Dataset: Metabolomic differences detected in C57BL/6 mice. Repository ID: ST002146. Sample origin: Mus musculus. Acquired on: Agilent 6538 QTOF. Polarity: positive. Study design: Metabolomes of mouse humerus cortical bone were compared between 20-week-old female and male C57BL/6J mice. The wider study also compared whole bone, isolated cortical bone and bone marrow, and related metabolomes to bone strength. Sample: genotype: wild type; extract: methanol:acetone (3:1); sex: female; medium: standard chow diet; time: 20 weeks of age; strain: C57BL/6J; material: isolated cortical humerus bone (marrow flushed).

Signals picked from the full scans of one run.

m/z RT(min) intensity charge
845.635 1.62 4.6e3 -
364.164 1.62 4.4e3 -
295.087 1.62 2.6e3 -
167.026 1.62 2.4e3 -
220.106 1.62 2.4e3 -
784.545 1.62 2.0e3 -
746.548 1.62 2.0e3 -
180.100 1.62 1.8e3 -
821.589 1.64 4.6e3 1
305.148 1.64 3.4e3 -
469.056 1.64 2.7e3 -
787.450 1.64 2.4e3 -
309.985 1.64 2.4e3 -
126.973 1.64 1.7e3 -
505.297 1.64 1.5e3 -
291.050 1.67 5.2e3 -
252.020 1.67 2.3e3 -
627.387 1.67 1.8e3 -
735.481 1.67 1.4e3 -
195.992 1.67 1.3e3 -
154.120 1.67 1.3e3 -
725.433 1.69 5.5e3 1
813.485 1.69 3.9e3 1
357.025 1.69 3.3e3 -
110.093 1.69 2.9e3 -
734.548 1.69 2.6e3 -
421.232 1.69 2.3e3 -
756.511 1.69 2.3e3 -
279.078 1.69 1.7e3 -
210.144 1.69 1.4e3 -
893.432 1.71 6.0e3 1
273.160 1.71 1.4e3 -
814.487 1.71 1.3e3 -
581.363 1.73 8.0e3 -
425.009 1.73 3.6e3 -
191.024 1.73 2.8e3 -
359.223 1.73 1.8e3 -
800.533 1.73 1.5e3 -
459.293 1.73 1.3e3 -
257.097 1.76 4.4e3 -
